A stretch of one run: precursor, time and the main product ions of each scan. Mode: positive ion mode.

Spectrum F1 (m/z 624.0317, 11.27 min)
{"ms2": [[331.953,26],[393.970,41],[413.976,21],[455.985,44],[475.993,39],[477.987,60],[540.005,165],[558.015,48],[622.029,999],[624.033,31]]}

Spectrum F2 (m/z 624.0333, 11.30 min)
{"ms2": [[331.954,21],[351.957,20],[393.970,35],[455.987,25],[475.993,36],[477.988,59],[540.006,134],[541.008,33],[558.017,46],[622.028,999],[624.031,25]]}

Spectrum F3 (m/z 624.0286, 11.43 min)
{"ms2": [[393.971,40],[413.975,22],[455.988,26],[475.991,31],[477.989,43],[540.005,129],[541.005,26],[558.015,47],[622.029,999],[624.031,32]]}

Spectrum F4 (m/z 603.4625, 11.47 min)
{"ms2": [[159.113,21],[173.026,20],[199.076,21],[216.000,22],[220.942,24],[292.199,22],[299.132,24],[318.893,24],[319.193,74],[319.248,24],[320.198,68],[320.266,22],[321.110,39],[321.210,778],[321.265,23],[322.209,96],[324.386,20],[337.082,22],[337.204,61],[337.327,22],[338.209,22],[339.220,999],[340.223,211],[341.226,27],[341.926,21],[343.222,31],[353.093,21],[357.228,205],[358.227,21],[358.238,28],[376.311,21],[406.334,20],[475.337,27]]}

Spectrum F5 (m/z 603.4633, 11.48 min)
{"ms2": [[95.087,24],[143.075,24],[153.064,21],[168.932,22],[188.107,22],[250.176,33],[261.787,29],[277.127,24],[285.179,22],[296.090,24],[299.134,25],[301.132,21],[309.119,56],[319.197,89],[321.208,636],[322.213,154],[323.212,22],[327.252,23],[329.665,21],[337.205,114],[338.204,26],[339.220,999],[340.224,200],[341.223,57],[348.671,22],[355.207,49],[356.212,22],[356.316,21],[357.231,228],[358.232,85],[451.201,20]]}

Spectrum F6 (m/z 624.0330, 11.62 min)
{"ms2": [[393.971,30],[415.972,22],[455.985,24],[475.991,33],[477.986,60],[540.006,131],[558.017,42],[622.029,999],[624.030,30]]}

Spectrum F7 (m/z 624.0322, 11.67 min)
{"ms2": [[393.971,37],[455.988,32],[475.995,33],[477.989,46],[540.006,140],[558.014,43],[622.028,999],[624.034,27]]}

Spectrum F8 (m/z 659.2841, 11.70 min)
{"ms2": [[136.062,74],[144.081,84],[148.074,83],[156.989,73],[175.145,65],[185.061,65],[187.105,102],[191.770,88],[199.093,66],[207.056,69],[217.048,63],[238.073,64],[260.838,65],[264.259,76],[276.167,90],[280.893,71],[280.967,90],[315.228,63],[316.144,63],[328.849,71],[339.010,64],[341.201,73],[373.203,69],[387.686,71],[410.952,63],[435.196,71],[447.151,65],[453.991,71],[467.830,65],[468.226,74],[527.066,66],[533.960,88],[545.171,76],[575.994,83],[583.349,79],[659.287,999]]}

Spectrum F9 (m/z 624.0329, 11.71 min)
{"ms2": [[393.971,34],[413.975,22],[415.973,22],[455.984,24],[475.995,35],[477.989,62],[540.003,129],[558.015,46],[622.028,999],[624.033,22]]}

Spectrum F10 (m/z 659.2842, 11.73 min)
{"ms2": [[133.088,80],[158.962,82],[161.987,59],[191.065,60],[231.030,69],[245.104,66],[252.864,59],[253.060,62],[264.088,61],[266.997,61],[299.921,65],[303.107,60],[312.214,59],[339.215,64],[347.216,73],[359.207,83],[365.919,75],[377.235,58],[380.187,81],[392.856,73],[404.242,66],[418.511,81],[472.040,66],[478.337,60],[480.549,67],[485.658,71],[497.000,65],[504.732,58],[526.193,62],[542.650,60],[563.242,69],[576.328,59],[603.116,64],[608.009,77],[656.073,82],[659.283,999]]}

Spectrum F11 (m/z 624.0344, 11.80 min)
{"ms2": [[393.971,34],[413.975,24],[415.972,24],[455.986,24],[475.994,32],[477.990,52],[540.005,145],[541.007,26],[558.017,46],[622.028,999],[624.034,25]]}

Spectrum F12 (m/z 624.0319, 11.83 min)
{"ms2": [[331.952,25],[393.969,41],[413.977,24],[415.970,31],[455.987,31],[475.994,27],[477.991,78],[540.005,146],[541.007,25],[558.018,58],[622.028,999],[624.032,23]]}

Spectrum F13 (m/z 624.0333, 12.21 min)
{"ms2": [[393.972,29],[455.985,26],[475.993,24],[477.990,45],[540.006,103],[558.015,40],[622.029,999],[624.033,26]]}

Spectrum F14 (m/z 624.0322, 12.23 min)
{"ms2": [[331.954,22],[393.970,40],[413.976,22],[415.973,27],[455.986,32],[475.994,32],[477.987,73],[540.005,147],[541.006,31],[558.015,43],[622.029,999],[624.032,32]]}

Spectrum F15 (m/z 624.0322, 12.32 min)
{"ms2": [[331.952,24],[415.972,22],[455.987,29],[475.993,27],[477.990,42],[540.005,118],[558.017,37],[622.028,999],[624.031,39]]}

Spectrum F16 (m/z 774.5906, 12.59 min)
{"ms2": [[112.956,74],[125.000,72],[143.082,71],[158.962,84],[161.143,68],[184.074,999],[185.072,152],[186.089,64],[248.246,87],[251.250,69],[265.241,66],[269.863,72],[274.872,90],[293.214,85],[337.298,87],[339.294,124],[367.230,72],[390.831,74],[392.781,85],[392.860,65],[394.795,64],[427.006,85],[440.331,75],[445.327,68],[511.169,65],[547.320,68],[587.520,85],[592.528,85],[602.193,69],[605.548,74],[629.484,75],[630.558,65],[652.439,71],[690.442,84],[732.362,69],[774.594,92]]}

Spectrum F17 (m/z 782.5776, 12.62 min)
{"ms2": [[124.999,52],[146.983,60],[155.188,46],[156.184,42],[184.074,999],[185.074,69],[185.082,53],[195.142,41],[198.981,59],[207.962,48],[215.147,41],[231.208,45],[264.301,41],[265.247,44],[291.220,45],[293.060,42],[331.225,55],[344.182,45],[351.427,38],[361.275,63],[390.300,38],[404.103,41],[411.780,42],[427.298,40],[436.430,44],[442.254,46],[452.698,42],[522.366,49],[577.520,47],[601.504,40],[612.040,46],[688.842,45],[731.629,48],[743.092,42],[775.511,41],[782.573,71]]}

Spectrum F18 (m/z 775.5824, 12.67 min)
{"ms2": [[117.094,85],[136.064,85],[150.941,80],[163.145,66],[184.073,999],[185.083,134],[206.138,102],[244.995,80],[247.247,85],[253.158,75],[265.250,78],[266.259,102],[297.819,69],[337.294,103],[352.293,96],[371.235,66],[389.250,71],[419.827,85],[434.702,80],[436.804,72],[445.327,68],[489.270,85],[500.667,68],[507.275,69],[533.441,80],[535.751,73],[542.688,75],[564.399,80],[605.551,78],[610.652,65],[619.403,80],[633.559,76],[636.288,65],[636.634,72],[645.270,107],[701.783,66]]}

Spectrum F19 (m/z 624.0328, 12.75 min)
{"ms2": [[393.969,33],[415.971,23],[455.989,31],[475.993,36],[477.989,67],[540.004,149],[558.013,49],[622.028,999],[624.033,30]]}

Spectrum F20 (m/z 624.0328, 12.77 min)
{"ms2": [[393.970,27],[413.975,21],[455.987,22],[475.993,32],[477.987,53],[540.004,113],[558.013,49],[622.029,999],[624.031,27]]}

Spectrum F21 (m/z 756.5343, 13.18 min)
{"ms2": [[121.102,42],[124.999,35],[133.098,40],[147.110,45],[184.072,999],[185.048,42],[185.073,40],[195.000,44],[204.090,54],[214.147,37],[239.239,39],[264.252,34],[265.241,36],[267.166,47],[294.182,35],[295.324,39],[307.304,42],[313.277,36],[317.317,42],[321.132,38],[337.273,47],[338.274,40],[339.293,99],[363.281,58],[369.315,39],[402.252,36],[418.703,34],[419.041,37],[449.250,44],[474.743,40],[478.362,35],[534.535,45],[617.579,55],[627.588,37],[733.509,37],[737.790,37]]}

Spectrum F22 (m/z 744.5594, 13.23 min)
{"ms2": [[93.072,86],[95.089,83],[113.011,75],[127.131,80],[144.067,93],[151.142,167],[157.096,93],[165.169,110],[177.137,118],[181.159,74],[183.117,89],[184.073,999],[184.891,80],[185.073,132],[200.119,86],[219.905,75],[308.288,90],[342.313,75],[382.301,84],[478.714,86],[480.418,74],[535.433,92],[542.808,83],[566.529,80],[566.562,74],[601.519,90],[602.509,98],[603.529,480],[604.534,239],[605.534,106],[606.523,132],[607.550,72],[637.337,81],[666.591,84],[698.456,86],[744.562,80]]}

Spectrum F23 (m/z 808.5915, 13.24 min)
{"ms2": [[146.982,162],[157.098,119],[168.974,113],[184.073,999],[184.880,134],[185.077,207],[207.998,213],[245.223,109],[271.907,117],[311.160,98],[320.779,111],[320.968,130],[331.131,130],[341.172,104],[341.290,109],[346.772,104],[361.300,111],[384.748,107],[390.902,109],[455.213,98],[491.095,111],[509.200,130],[549.482,130],[603.545,213],[606.636,141],[625.513,109],[627.546,124],[668.606,109],[670.641,115],[741.975,100],[749.521,128],[751.492,215],[751.538,113],[792.289,109],[805.507,164],[806.525,166]]}

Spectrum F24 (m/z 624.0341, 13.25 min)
{"ms2": [[393.970,32],[413.977,21],[455.985,26],[475.991,28],[477.989,50],[540.005,126],[558.015,40],[622.028,999],[624.033,32]]}

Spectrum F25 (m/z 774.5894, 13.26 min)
{"ms2": [[97.989,70],[99.079,95],[106.938,89],[107.084,83],[111.117,78],[121.100,76],[123.118,76],[148.033,73],[165.082,83],[184.073,999],[184.103,117],[184.891,73],[185.073,72],[186.077,134],[204.038,89],[205.185,75],[211.036,90],[249.213,73],[282.269,84],[295.133,78],[327.822,78],[336.217,87],[339.292,165],[340.287,70],[352.282,76],[379.167,75],[384.916,72],[385.252,109],[386.272,75],[433.243,72],[438.791,92],[507.266,103],[591.517,139],[633.617,81],[660.061,81],[772.618,126]]}

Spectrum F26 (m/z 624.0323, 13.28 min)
{"ms2": [[331.954,26],[393.969,29],[455.990,22],[475.993,22],[477.989,54],[540.006,135],[558.016,43],[622.028,999],[624.031,28]]}

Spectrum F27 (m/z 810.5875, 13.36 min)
{"ms2": [[98.984,58],[104.108,71],[110.024,61],[141.177,60],[145.108,54],[146.983,184],[149.152,61],[158.962,61],[177.161,57],[179.937,63],[181.022,75],[184.074,999],[184.880,118],[185.077,106],[186.078,74],[189.989,59],[207.997,394],[208.990,65],[265.266,55],[267.252,58],[353.781,55],[362.299,62],[369.801,60],[427.759,61],[441.238,62],[504.352,59],[605.545,86],[626.588,60],[627.522,116],[629.588,73],[647.598,61],[731.188,55],[748.543,57],[751.519,141],[776.593,58],[808.586,79]]}

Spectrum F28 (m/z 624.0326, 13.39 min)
{"ms2": [[393.968,39],[413.976,23],[455.986,20],[475.995,22],[477.989,37],[540.004,111],[558.016,47],[622.028,999],[624.032,21]]}

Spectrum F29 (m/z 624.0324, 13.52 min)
{"ms2": [[331.952,29],[393.972,31],[415.973,22],[455.985,32],[475.994,33],[477.988,47],[540.005,150],[558.016,42],[622.029,999],[624.034,26]]}

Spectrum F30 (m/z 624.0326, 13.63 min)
{"ms2": [[393.971,39],[413.978,22],[455.988,24],[475.992,31],[477.988,54],[540.006,122],[558.017,45],[622.029,999],[624.033,24]]}

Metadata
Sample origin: Homo sapiens
MS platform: maXis
Study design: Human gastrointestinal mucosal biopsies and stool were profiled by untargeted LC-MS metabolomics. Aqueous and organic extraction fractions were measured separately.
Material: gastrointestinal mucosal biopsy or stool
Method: aqueous extract, maXis
Dataset: Human dataset
Tags: Human, Gastrointestinal tract
Repository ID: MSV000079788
